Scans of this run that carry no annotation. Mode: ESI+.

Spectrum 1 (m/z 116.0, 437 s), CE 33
 Product m/z     Relative
        83.8          100
        86.8            3
        88.0            2
        96.9            6
        97.9            2
       115.8           72

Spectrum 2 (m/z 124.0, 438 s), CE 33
 Product m/z     Relative
        68.0            9
        95.1            2
       106.9          100
       124.0           78

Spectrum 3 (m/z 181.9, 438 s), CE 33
 Product m/z     Relative
       133.1           52
       134.0          100
       135.0           38
       136.1            5
       161.0            2
       161.9            3
       163.2           10
       163.9           22
       164.9            3

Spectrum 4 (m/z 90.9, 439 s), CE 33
 Product m/z     Relative
        72.9            3
        90.9          100

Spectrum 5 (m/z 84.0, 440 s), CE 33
 Product m/z     Relative
        83.9          100

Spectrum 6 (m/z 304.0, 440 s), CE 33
 Product m/z     Relative
       199.2           17
       285.5            3
       286.8          100

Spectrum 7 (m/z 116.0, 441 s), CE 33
 Product m/z     Relative
        83.8          100
        86.9            3
        87.9            2
        96.9            7
       115.9           66

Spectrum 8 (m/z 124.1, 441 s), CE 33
 Product m/z     Relative
        67.9           10
        95.1            2
       106.0            7
       106.9          100
       123.9           88

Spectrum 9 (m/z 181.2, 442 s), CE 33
 Product m/z     Relative
       133.0           57
       134.1          100
       135.0           33
       135.9            4
       161.1            2
       162.1            8
       163.0           18
       164.1            4

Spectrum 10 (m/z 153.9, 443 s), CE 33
 Product m/z     Relative
       107.1            4
       108.9            3
       125.0            4
       125.9            3
       134.9           18
       135.8          100
       137.1            4
       153.9            4

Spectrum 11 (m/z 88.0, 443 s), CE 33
 Product m/z     Relative
        86.9           10
        87.9          100

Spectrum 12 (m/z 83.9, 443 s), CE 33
 Product m/z     Relative
        83.9          100

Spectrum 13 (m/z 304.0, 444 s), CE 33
 Product m/z     Relative
       110.9            2
       199.1           24
       285.4            6
       286.4           34
       287.1          100

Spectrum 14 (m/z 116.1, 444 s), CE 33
 Product m/z     Relative
        83.9          100
        87.0            3
        88.0            2
        96.9            6
        97.9            2
       115.9           71

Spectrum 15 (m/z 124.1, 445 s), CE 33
 Product m/z     Relative
        56.9            2
        67.8            8
        95.0            2
       106.2            9
       107.0          100
       123.9           88

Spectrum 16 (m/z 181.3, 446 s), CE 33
 Product m/z     Relative
       132.2            5
       133.1           56
       134.0          100
       135.0           38
       136.0            5
       161.3            4
       162.2            6
       163.1           12
       164.0            4

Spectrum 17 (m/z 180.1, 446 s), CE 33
 Product m/z     Relative
       123.0            5
       132.0           10
       132.9           89
       134.0          100
       135.0           29
       135.9            2
       136.8            2
       144.9            2
       148.0            2
       150.9            8
       152.0            4
       161.0           15
       161.9           28
       162.9           80
       180.0            5

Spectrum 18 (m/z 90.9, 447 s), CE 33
 Product m/z     Relative
        61.9            3
        72.8            7
        90.9          100

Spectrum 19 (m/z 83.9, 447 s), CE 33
 Product m/z     Relative
        83.8          100

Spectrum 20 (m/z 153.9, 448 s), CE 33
 Product m/z     Relative
       107.1            2
       125.0            4
       125.9            3
       135.6          100
       137.0            3
       154.0            4

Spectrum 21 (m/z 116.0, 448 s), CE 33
 Product m/z     Relative
        83.9          100
        86.9            3
        87.9            3
        96.9            7
        98.0            2
       115.9           62

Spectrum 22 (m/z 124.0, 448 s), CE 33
 Product m/z     Relative
        56.9            2
        67.7            9
        94.9            2
       105.9            5
       106.9          100
       123.9           83

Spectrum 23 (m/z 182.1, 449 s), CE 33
 Product m/z     Relative
       132.9           48
       134.0          100
       135.0           43
       136.0            6
       160.9            2
       161.9            3
       163.2            9
       163.9           37
       165.1            4

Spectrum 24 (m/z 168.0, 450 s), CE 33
 Product m/z     Relative
        83.9           54
        84.9           17
       107.0            3
       120.9           44
       121.9           21
       123.0            9
       125.0            4
       125.9            3
       130.0            3
       131.0            4
       131.9            5
       135.0            5
       136.0            4
       139.0           21
       140.1           29
       149.1           44
       149.9          100
       151.0           64
       167.9            4

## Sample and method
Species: Nicotiana tabacum
Strain: White Burley
Method: LC-MS positive ion mode, Thermo LTQ
Material: leaf
Dataset: M-CMV infected Nicotiana tabacum
